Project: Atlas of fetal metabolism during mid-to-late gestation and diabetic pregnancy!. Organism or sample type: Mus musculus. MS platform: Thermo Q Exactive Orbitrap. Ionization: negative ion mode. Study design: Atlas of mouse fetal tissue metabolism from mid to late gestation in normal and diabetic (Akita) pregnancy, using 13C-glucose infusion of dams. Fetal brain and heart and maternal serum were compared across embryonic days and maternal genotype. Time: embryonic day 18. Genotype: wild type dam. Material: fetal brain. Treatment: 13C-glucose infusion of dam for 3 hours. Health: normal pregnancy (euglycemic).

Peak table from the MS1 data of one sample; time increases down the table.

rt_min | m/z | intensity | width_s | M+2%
19.01 | 638.681 | 5.5e4 | 55 | -
19.01 | 514.680 | 5.4e4 | 51 | -
19.01 | 198.872 | 5.4e4 | 27 | -
19.01 | 116.969 | 5.4e4 | 41 | -
19.01 | 141.953 | 5.1e4 | 27 | -
19.01 | 160.893 | 4.9e4 | 41 | -
19.01 | 156.918 | 4.9e4 | 27 | -
19.01 | 392.782 | 4.9e4 | 20 | -
19.01 | 139.943 | 4.8e4 | 37 | -
19.01 | 612.638 | 4.7e4 | 55 | -
19.01 | 236.821 | 4.6e4 | 20 | -
19.01 | 150.958 | 4.5e4 | 58 | -
19.01 | 578.684 | 4.4e4 | 34 | -
19.01 | 196.924 | 4.2e4 | 30 | -
19.01 | 401.782 | 3.9e4 | 24 | -
19.01 | 130.973 | 3.9e4 | 41 | -
19.01 | 176.937 | 3.8e4 | 27 | -
19.01 | 560.707 | 3.7e4 | 44 | -
19.01 | 198.829 | 3.7e4 | 30 | -
19.01 | 244.892 | 3.3e4 | 30 | -
19.01 | 712.594 | 3.2e4 | 48 | -
19.01 | 179.928 | 3.1e4 | 23 | -
19.01 | 340.828 | 3.1e4 | 30 | -
19.01 | 517.716 | 3.0e4 | 48 | -
19.01 | 440.767 | 3.0e4 | 23 | -
19.01 | 500.769 | 2.9e4 | 30 | -
19.01 | 154.863 | 2.9e4 | 23 | -
19.01 | 160.938 | 2.8e4 | 38 | -
19.01 | 636.651 | 2.8e4 | 51 | -
19.01 | 622.707 | 2.7e4 | 58 | -
19.01 | 296.822 | 2.4e4 | 30 | -
19.01 | 118.942 | 2.2e4 | 20 | -
19.01 | 750.549 | 2.1e4 | 41 | -
19.01 | 95.974 | 2.1e4 | 34 | -
19.01 | 139.979 | 2.1e4 | 27 | -
19.01 | 120.960 | 2.0e4 | 17 | -
19.01 | 182.902 | 1.7e4 | 27 | -
19.01 | 894.469 | 1.7e4 | 44 | -
19.01 | 778.596 | 1.6e4 | 31 | -
19.06 | 174.922 | 7.8e4 | 34 | -
19.06 | 194.948 | 7.7e4 | 68 | -
19.06 | 266.009 | 6.3e4 | 89 | -
19.06 | 674.638 | 5.5e4 | 61 | -
19.06 | 72.975 | 5.0e4 | 23 | -
19.06 | 72.970 | 5.0e4 | 30 | -
19.06 | 660.663 | 4.7e4 | 48 | -
19.06 | 154.907 | 4.6e4 | 20 | -
19.06 | 576.681 | 4.6e4 | 51 | -
19.06 | 114.978 | 4.4e4 | 30 | -
19.06 | 585.674 | 4.4e4 | 31 | -
19.06 | 116.965 | 4.3e4 | 30 | -
19.06 | 567.695 | 4.0e4 | 44 | -
19.06 | 734.576 | 3.8e4 | 27 | -
19.06 | 856.512 | 3.7e4 | 34 | -
19.06 | 598.727 | 3.6e4 | 48 | -
19.06 | 238.883 | 3.5e4 | 65 | -
19.06 | 219.881 | 3.2e4 | 24 | -
19.06 | 138.990 | 3.1e4 | 30 | -
19.06 | 378.767 | 2.9e4 | 24 | -
19.06 | 736.639 | 2.6e4 | 58 | -
19.06 | 760.618 | 2.6e4 | 44 | -
19.06 | 115.015 | 2.6e4 | 34 | -
19.06 | 357.792 | 2.5e4 | 20 | -
19.06 | 798.574 | 2.2e4 | 41 | -
19.06 | 72.970 | 2.1e4 | 51 | -
19.06 | 190.890 | 1.9e4 | 31 | -
19.12 | 116.972 | 1.5e5 | 17 | -
19.12 | 116.949 | 7.1e4 | 27 | -
19.12 | 634.620 | 4.6e4 | 51 | -
19.12 | 676.637 | 3.6e4 | 51 | 70
19.12 | 614.636 | 2.9e4 | 51 | -
19.12 | 566.695 | 2.9e4 | 41 | -
19.12 | 559.708 | 2.9e4 | 34 | -
19.12 | 160.934 | 2.7e4 | 17 | -
19.12 | 627.664 | 2.7e4 | 27 | -
19.12 | 714.592 | 2.4e4 | 41 | -
19.12 | 516.717 | 2.4e4 | 55 | -
19.12 | 617.672 | 2.4e4 | 38 | -
19.12 | 720.664 | 2.4e4 | 41 | -
19.12 | 144.953 | 2.3e4 | 72 | -
19.12 | 874.485 | 2.2e4 | 34 | -
19.12 | 608.686 | 2.0e4 | 48 | -
19.17 | 116.966 | 7.2e4 | 20 | -
19.17 | 116.975 | 5.3e4 | 30 | -
19.17 | 116.939 | 4.6e4 | 30 | -
19.17 | 636.618 | 2.6e4 | 55 | -
19.17 | 635.651 | 2.5e4 | 38 | -
19.17 | 650.594 | 2.1e4 | 48 | -
19.17 | 685.629 | 1.6e4 | 38 | -
19.24 | 116.946 | 8.4e4 | 24 | -
19.24 | 182.977 | 2.9e4 | 14 | -
19.24 | 182.945 | 2.2e4 | 38 | -
19.24 | 697.619 | 1.9e4 | 34 | -
19.24 | 820.555 | 1.4e4 | 17 | -
19.29 | 167.052 | 1.1e4 | 21 | -
19.35 | 182.897 | 4.4e4 | 96 | -
19.35 | 508.730 | 2.5e4 | 58 | -
19.35 | 306.075 | 1.4e4 | 184 | -
19.41 | 182.979 | 2.0e4 | 31 | -
19.41 | 184.893 | 1.4e4 | 62 | -
